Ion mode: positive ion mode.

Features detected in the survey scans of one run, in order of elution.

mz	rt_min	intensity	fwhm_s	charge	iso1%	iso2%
148.976	10.87	3.0e0	9	-	-	-
112.962	10.88	1.4e1	3	-	-	-
100.014	10.88	1.1e1	4	-	-	-
101.007	10.88	6.1e0	4	-	-	-
146.978	10.88	6.1e0	7	-	-	-
236.947	10.88	4.1e0	5	-	-	-
410.810	10.88	3.0e0	4	-	-	-
141.005	10.89	1.8e1	6	-	-	-
163.995	10.90	9.1e0	5	-	-	-
108.027	10.90	2.0e0	5	-	-	-
184.989	10.91	3.4e1	8	-	-	-
102.514	10.91	3.4e0	5	-	-	-
185.984	10.92	9.1e0	9	-	-	-
147.975	10.92	6.1e0	2	-	-	-
114.070	10.92	3.0e0	3	-	-	-
102.038	10.93	6.1e0	3	-	-	-
114.017	10.93	5.1e0	3	-	-	-
278.221	10.93	1.6e1	5	-	-	-
140.966	10.93	1.4e1	4	-	-	-
145.949	10.93	1.3e1	4	-	-	-
304.884	10.94	4.1e0	3	-	-	-
112.971	10.95	1.1e1	5	-	-	-
155.991	10.95	5.9e0	7	-	-	-
110.963	10.95	4.1e0	4	-	-	-
527.234	10.96	8.1e0	5	-	-	-
144.991	10.96	7.1e0	3	-	-	-
130.010	10.96	7.1e0	10	-	-	-
306.898	10.96	5.1e0	4	-	-	-
139.024	10.96	5.0e0	4	-	-	-
114.061	10.96	2.0e0	6	-	-	-
169.985	10.97	1.8e1	5	-	-	-
140.999	10.97	1.6e1	4	-	-	-
101.511	10.97	1.1e1	6	-	-	-
200.999	10.97	9.1e0	4	-	-	-
167.004	10.97	3.0e0	2	-	-	-
101.074	10.98	9.1e0	6	-	-	-
127.984	10.98	4.8e0	4	-	-	-
100.956	10.98	4.4e0	3	-	-	-
281.084	10.98	4.1e0	3	-	-	-
110.522	10.98	9.8e0	4	-	-	-
130.972	10.99	3.3e1	4	-	-	-
130.004	11.01	6.1e0	5	-	-	-
286.909	11.01	5.1e0	5	-	-	-
157.075	11.01	3.0e0	6	-	-	-
149.989	11.02	4.1e0	8	-	-	-
169.982	11.04	2.0e1	6	-	-	-
159.967	11.04	1.4e1	7	-	-	-
113.019	11.05	1.8e1	21	-	-	-
172.000	11.05	8.5e0	6	-	-	-
111.774	11.05	3.0e0	2	-	-	-
173.011	11.05	2.0e0	3	-	-	-
102.504	11.06	3.0e0	5	-	-	-
469.233	11.07	1.1e1	4	-	-	-
125.974	11.07	8.1e0	5	-	-	-
213.890	11.07	5.1e0	2	-	-	-
102.009	11.08	5.1e0	5	-	-	-
102.095	11.08	3.0e0	5	-	-	-
505.258	11.09	1.2e1	3	-	-	-
101.009	11.09	6.1e0	9	-	-	-
154.989	11.09	2.2e1	4	-	-	-
117.959	11.09	1.1e1	8	-	-	-
213.899	11.09	8.3e0	5	-	-	-
147.970	11.10	8.7e0	5	-	-	-
102.123	11.10	7.1e0	3	-	-	-
109.025	11.10	3.0e0	3	-	-	-
101.075	11.11	1.4e1	4	-	-	-
111.986	11.12	2.0e1	3	-	-	-
259.911	11.12	3.0e0	3	-	-	-
102.095	11.12	3.0e0	5	-	-	-
265.893	11.13	2.0e0	4	-	-	-
579.286	11.14	2.8e1	2	1	57	-
171.994	11.14	1.7e1	5	-	-	-
112.961	11.14	1.3e1	5	-	-	-
158.009	11.14	1.2e1	6	-	-	-
102.037	11.14	6.1e0	5	-	-	-
577.289	11.14	4.1e0	4	-	-	-
635.206	11.15	1.1e1	8	-	-	-
561.289	11.15	8.7e0	3	-	-	-
522.341	11.15	2.0e1	5	-	-	-
112.519	11.15	1.7e1	15	-	-	-
166.990	11.15	4.1e0	4	-	-	-
143.965	11.16	2.9e1	10	-	-	-
145.953	11.17	1.7e1	6	-	-	-
108.963	11.17	5.1e0	6	-	-	-
633.201	11.18	1.3e1	7	-	-	-
100.014	11.19	1.1e1	4	-	-	-
185.983	11.19	7.1e0	5	-	-	-
142.983	11.20	1.2e1	4	-	-	-
153.987	11.20	9.5e0	4	-	-	-
148.970	11.20	4.1e0	3	-	-	-
112.776	11.20	3.0e0	3	-	-	-
479.303	11.20	2.4e1	2	-	-	-
165.993	11.20	1.5e1	4	-	-	-
282.920	11.20	8.1e0	3	-	-	-
243.890	11.21	1.5e1	7	-	-	-
144.980	11.21	8.1e0	8	-	-	-
155.982	11.21	4.1e0	3	-	-	-
193.005	11.21	3.0e0	3	-	-	-
169.983	11.22	1.3e1	3	-	-	-
102.100	11.22	3.2e0	2	-	-	-
102.010	11.22	3.0e0	3	-	-	-
101.007	11.24	5.1e0	4	-	-	-
353.271	11.26	2.9e1	3	-	-	-
111.984	11.26	1.8e1	4	-	-	-
337.285	11.26	1.3e1	5	-	-	-
497.316	11.26	1.0e1	5	-	-	-
114.013	11.26	9.8e0	4	-	-	-
537.312	11.26	5.4e0	5	-	-	-
110.525	11.26	4.1e0	4	-	-	-
161.976	11.26	3.0e0	3	-	-	-
303.895	11.27	1.2e1	6	-	-	-
140.961	11.27	8.5e0	3	-	-	-
269.970	11.27	3.0e0	5	-	-	-
241.891	11.28	2.8e1	6	-	-	-
158.012	11.28	1.3e1	5	-	-	-
130.009	11.29	7.1e0	3	-	-	-
208.936	11.29	2.0e0	5	-	-	-
527.240	11.30	1.0e1	8	-	-	-
147.971	11.30	8.1e0	5	-	-	-
185.988	11.30	4.1e0	5	-	-	-
127.973	11.31	6.1e0	3	-	-	-
109.517	11.31	4.1e0	4	-	-	-
140.998	11.32	2.1e1	7	-	-	-
508.284	11.32	4.1e0	5	-	-	-
223.999	11.33	1.4e1	4	-	-	-
147.967	11.34	8.1e0	8	-	-	-
117.961	11.35	9.1e0	6	-	-	-
113.515	11.35	3.0e0	6	-	-	-
255.921	11.35	3.0e0	5	-	-	-
159.972	11.36	1.3e1	4	-	-	-
114.972	11.36	7.6e0	4	-	-	-
101.012	11.36	6.1e0	3	-	-	-
282.103	11.36	4.1e0	4	-	-	-
112.961	11.36	2.2e1	8	-	-	-
270.880	11.36	5.1e0	4	-	-	-
111.987	11.37	2.1e1	3	-	-	-
633.217	11.37	1.4e1	11	-	-	-
156.967	11.37	7.1e0	4	-	-	-
559.178	11.37	5.1e0	2	-	-	-
112.518	11.38	2.2e1	4	-	-	-
144.994	11.38	1.2e1	5	-	-	-
243.887	11.39	1.9e1	3	-	-	-
488.255	11.39	1.4e1	4	1	51	-
507.257	11.39	8.1e0	5	-	-	-
101.008	11.39	6.1e0	4	-	-	-
112.521	11.40	2.4e1	6	-	-	-
102.512	11.40	5.1e0	11	-	-	-
153.980	11.41	1.4e1	4	-	-	-
102.015	11.41	4.1e0	6	-	-	-
195.993	11.41	3.0e0	4	-	-	-
619.276	11.42	1.1e1	4	-	-	-
159.971	11.42	1.0e1	6	-	-	-
178.985	11.42	4.1e0	4	-	-	-
111.984	11.43	1.5e1	3	-	-	-
154.993	11.44	3.0e1	10	-	-	-
101.073	11.44	9.9e0	5	-	-	-
115.971	11.47	2.6e1	4	-	-	-
201.007	11.47	1.4e1	2	-	-	-
580.283	11.47	7.1e0	3	-	-	-
101.013	11.47	5.1e0	5	-	-	-
333.257	11.47	2.2e1	7	-	-	-
153.985	11.47	1.0e1	4	-	-	-
171.995	11.47	8.1e0	4	-	-	-
488.247	11.49	1.5e1	5	-	-	-
109.022	11.49	3.0e0	6	-	-	-
141.002	11.50	2.5e1	5	-	-	-
137.971	11.51	6.1e0	4	-	-	-
102.090	11.52	4.1e0	8	-	-	-
100.014	11.53	1.4e1	15	-	-	-
208.936	11.53	3.0e0	4	-	-	-
111.120	11.53	3.0e0	6	-	-	-
479.298	11.54	2.2e1	5	-	-	-
114.973	11.54	7.1e0	3	-	-	-
147.973	11.54	7.1e0	8	-	-	-
109.022	11.54	3.0e0	6	-	-	-
333.243	11.55	2.1e1	10	-	-	-
158.006	11.55	1.5e1	7	-	-	-
101.507	11.55	9.1e0	6	-	-	-
101.072	11.55	9.1e0	4	-	-	-
336.278	11.55	9.1e0	4	-	-	-
166.990	11.55	5.1e0	5	-	-	-
127.976	11.55	4.1e0	3	-	-	-
278.909	11.55	3.0e0	5	-	-	-
110.519	11.57	1.0e1	4	-	-	-
311.044	11.57	3.0e0	3	-	-	-
519.644	11.57	2.0e0	5	-	-	-
401.887	11.57	2.0e0	4	-	-	-
130.969	11.58	3.2e1	18	-	-	-
113.016	11.58	2.2e1	10	-	-	-
169.980	11.58	1.5e1	9	-	-	-
527.251	11.58	5.1e0	4	-	-	-
149.995	11.58	5.1e0	4	-	-	-
487.257	11.60	3.1e1	3	-	-	-
243.888	11.60	2.2e1	9	-	-	-
101.014	11.60	6.1e0	4	-	-	-
508.286	11.60	6.1e0	2	-	-	-
102.140	11.60	4.1e0	3	-	-	-
140.965	11.61	1.5e1	5	-	-	-
144.986	11.61	1.0e1	6	-	-	-
284.912	11.61	9.0e0	4	-	-	-
102.095	11.61	7.1e0	4	-	-	-
260.903	11.61	6.1e0	4	-	-	-
140.998	11.62	2.3e1	3	-	-	-
143.964	11.63	2.9e1	8	-	-	-
117.963	11.63	1.2e1	12	-	-	-
137.965	11.63	8.2e0	7	-	-	-
561.188	11.63	7.1e0	4	-	-	-
389.828	11.63	4.1e0	4	-	-	-
111.480	11.63	2.0e0	3	-	-	-
171.996	11.64	6.1e0	4	-	-	-
110.523	11.64	7.3e0	6	-	-	-
112.966	11.66	1.3e1	8	-	-	-
130.015	11.66	7.1e0	6	-	-	-
635.189	11.66	6.1e0	7	-	-	-
452.254	11.67	6.1e0	3	-	-	-
125.093	11.67	2.0e0	4	-	-	-
158.009	11.68	1.2e1	5	-	-	-
245.888	11.68	7.1e0	7	-	-	-
124.956	11.68	6.1e0	5	-	-	-
288.636	11.68	3.0e0	7	-	-	-
280.246	11.69	9.1e0	4	-	-	-
144.981	11.69	5.1e0	3	-	-	-
130.010	11.70	6.1e0	5	-	-	-
115.971	11.71	2.7e1	4	-	-	-
339.264	11.71	2.0e0	4	-	-	-
113.020	11.72	1.7e1	3	-	-	-
108.962	11.72	4.1e0	6	-	-	-
101.007	11.73	5.1e0	4	-	-	-
137.969	11.74	5.1e0	4	-	-	-
172.976	11.74	4.1e0	3	-	-	-
739.857	11.75	3.0e0	4	-	-	-
100.014	11.75	1.5e1	5	-	-	-
111.982	11.76	1.7e1	4	-	-	-
114.969	11.76	8.1e0	5	-	-	-
111.870	11.76	4.1e0	5	-	-	-
100.959	11.77	5.1e0	5	-	-	-
109.519	11.78	5.4e0	3	-	-	-
159.967	11.79	1.3e1	5	-	-	-
204.973	11.79	8.1e0	4	-	-	-
158.005	11.80	1.1e1	7	-	-	-
108.025	11.80	4.1e0	4	-	-	-
338.277	11.80	4.1e0	6	-	-	-
138.981	11.81	1.2e1	3	-	-	-
303.896	11.82	8.1e0	2	-	-	-
155.967	11.83	3.0e0	3	-	-	-
279.233	11.84	1.8e1	5	-	-	-
140.959	11.84	9.3e0	5	-	-	-
115.969	11.85	2.9e1	7	-	-	-
170.981	11.85	3.2e0	5	-	-	-
101.972	11.86	4.1e0	5	-	-	-
144.998	11.86	8.1e0	7	-	-	-
165.987	11.87	2.3e1	4	-	-	-
437.351	11.87	6.1e0	3	-	-	-
586.442	11.87	5.1e0	6	-	-	-
140.953	11.88	1.3e1	4	-	-	-
124.963	11.88	7.4e0	4	-	-	-
117.964	11.89	1.6e1	6	-	-	-
468.375	11.89	1.2e1	4	-	-	-
207.018	11.89	4.1e0	5	-	-	-
100.043	11.89	3.0e0	4	-	-	-
101.509	11.90	7.1e0	8	-	-	-
101.009	11.90	7.0e0	6	-	-	-
103.953	11.90	3.0e0	3	-	-	-
101.961	11.90	3.0e0	9	-	-	-
528.418	11.91	2.5e1	6	-	-	-
100.955	11.91	5.4e0	5	-	-	-
130.971	11.91	2.9e1	13	-	-	-
112.517	11.91	2.0e1	9	-	-	-
223.997	11.91	1.5e1	4	-	-	-
130.012	11.91	6.1e0	5	-	-	-
127.967	11.91	5.1e0	5	-	-	-
291.263	11.92	2.2e1	5	-	-	-
250.872	11.92	3.0e0	5	-	-	-
489.332	11.93	2.1e1	4	-	-	-
114.019	11.93	7.1e0	9	-	-	-
101.961	11.93	3.0e0	9	-	-	-
156.983	11.94	1.1e1	4	-	-	-
102.033	11.94	5.1e0	5	-	-	-
366.332	11.95	3.5e1	6	-	-	-
410.351	11.95	3.4e1	6	-	-	-
423.340	11.95	2.5e1	4	-	-	-
424.352	11.95	2.3e1	5	-	-	-
402.292	11.95	1.9e1	5	-	-	-
313.914	11.95	8.9e0	7	-	-	-
103.961	11.95	3.0e0	6	-	-	-
379.314	11.96	3.0e1	7	-	-	-
100.012	11.96	1.7e1	7	-	-	-
158.012	11.96	1.2e1	5	-	-	-
112.963	11.96	1.0e1	6	-	-	-
155.969	11.96	4.1e0	4	-	-	-
108.962	11.96	4.1e0	4	-	-	-
454.377	11.97	2.6e1	7	-	-	-
243.893	11.97	1.8e1	9	-	-	-
490.347	11.97	5.1e0	5	-	-	-
313.240	11.98	2.0e1	4	-	-	-
352.308	11.98	1.1e1	10	-	-	-
454.292	11.99	3.0e1	5	-	-	-
415.304	11.99	1.8e1	5	-	-	-
125.978	11.99	1.2e1	4	-	-	-
288.904	11.99	4.1e0	4	-	-	-
209.023	11.99	3.0e0	3	-	-	-
321.897	11.99	2.0e0	3	-	-	-
239.895	12.00	7.5e0	3	-	-	-
534.359	12.00	2.0e0	5	-	-	-
140.997	12.01	2.5e1	9	-	-	-
109.971	12.01	5.1e0	4	-	-	-
199.988	12.01	4.1e0	4	-	-	-
110.962	12.01	3.0e0	2	-	-	-
128.954	12.02	2.8e1	3	-	-	-
243.889	12.02	2.5e1	5	-	-	-
169.981	12.02	1.5e1	5	-	-	-
108.962	12.02	8.1e0	4	-	-	-
358.837	12.02	5.1e0	5	-	-	-
112.967	12.02	1.6e1	5	-	-	-
340.371	12.02	5.8e0	3	-	-	-
114.016	12.02	5.1e0	5	-	-	-
165.990	12.03	1.9e1	10	-	-	-
117.960	12.03	9.3e0	5	-	-	-
199.995	12.03	6.1e0	3	-	-	-
322.295	12.04	1.3e1	5	-	-	-
127.972	12.04	7.1e0	4	-	-	-
101.007	12.04	7.1e0	4	-	-	-
313.903	12.04	6.1e0	6	-	-	-
109.102	12.04	3.0e0	6	-	-	-
130.968	12.05	3.4e1	19	-	-	-
258.891	12.05	1.2e1	4	-	-	-
399.258	12.05	7.1e0	5	-	-	-
223.994	12.06	1.7e1	7	-	-	-
125.965	12.06	9.1e0	6	-	-	-
109.515	12.06	3.0e0	7	-	-	-
140.948	12.07	1.1e1	6	-	-	-
159.968	12.07	1.1e1	4	-	-	-
126.969	12.07	1.0e1	9	-	-	-
137.968	12.07	9.2e0	4	-	-	-
101.073	12.07	9.1e0	9	-	-	-
379.317	12.08	2.9e1	6	-	-	-
371.286	12.08	1.9e1	6	-	-	-
130.010	12.08	5.1e0	8	-	-	-
366.335	12.09	2.8e1	5	-	-	-
114.020	12.09	1.1e1	3	-	-	-
410.360	12.10	2.3e1	5	-	-	-
533.387	12.10	1.1e1	3	-	-	-
321.862	12.10	3.0e0	4	-	-	-
117.962	12.11	1.0e1	4	-	-	-
103.508	12.11	3.0e0	2	-	-	-
327.267	12.12	5.2e0	5	-	-	-
100.956	12.12	5.1e0	5	-	-	-
440.369	12.13	2.3e1	6	-	-	-
523.358	12.13	1.1e1	3	-	-	-
357.271	12.13	3.1e1	5	-	-	-
128.954	12.13	3.0e1	13	-	-	-
113.016	12.13	2.3e1	25	-	-	-
110.524	12.13	7.1e0	10	-	-	-
114.020	12.13	7.1e0	2	-	-	-
102.126	12.13	5.1e0	4	-	-	-
417.275	12.13	4.1e0	4	-	-	-
484.391	12.14	3.1e1	3	-	-	-
142.993	12.14	1.2e1	4	-	-	-
158.007	12.15	1.0e1	7	-	-	-
159.975	12.15	9.1e0	6	-	-	-
291.254	12.16	1.3e1	4	-	-	-
112.085	12.16	3.0e0	4	-	-	-
115.966	12.17	2.6e1	22	-	-	-
140.957	12.17	1.9e1	4	-	-	-
101.011	12.17	9.1e0	13	-	-	-
411.354	12.17	8.1e0	5	-	-	-
174.968	12.17	3.0e0	4	-	-	-
118.966	12.17	3.0e0	4	-	-	-
522.362	12.18	3.1e1	6	-	-	-
467.352	12.18	6.1e0	5	-	-	-
579.301	12.18	5.1e0	3	-	-	-
243.884	12.19	2.4e1	3	-	-	-
113.019	12.19	2.4e1	5	-	-	-
305.270	12.19	5.1e0	8	-	-	-
598.346	12.19	2.0e0	4	-	-	-
635.612	12.19	2.0e0	4	-	-	-
366.328	12.19	2.9e1	6	-	-	-
101.064	12.19	7.1e0	5	-	-	-
146.984	12.19	6.1e0	2	-	-	-
195.995	12.19	5.1e0	4	-	-	-
239.900	12.20	7.1e0	5	-	-	-
109.518	12.20	6.1e0	9	-	-	-
117.937	12.20	5.3e0	6	-	-	-
367.362	12.21	4.1e0	6	-	-	-
614.177	12.21	2.0e0	4	-	-	-
295.220	12.21	2.0e0	3	-	-	-
100.013	12.22	1.4e1	5	-	-	-
111.524	12.23	3.2e1	6	-	-	-
303.893	12.23	1.3e1	6	-	-	-
158.004	12.23	1.2e1	4	-	-	-
416.322	12.24	5.1e0	7	-	-	-
102.135	12.24	3.0e0	5	-	-	-
454.303	12.24	1.9e1	3	-	-	-
101.505	12.24	1.0e1	3	-	-	-
305.279	12.24	6.7e0	6	-	-	-
165.992	12.26	2.1e1	3	-	-	-
117.966	12.26	1.5e1	7	-	-	-
140.959	12.27	1.8e1	9	-	-	-
182.995	12.27	1.5e1	3	-	-	-
111.980	12.27	1.4e1	4	-	-	-
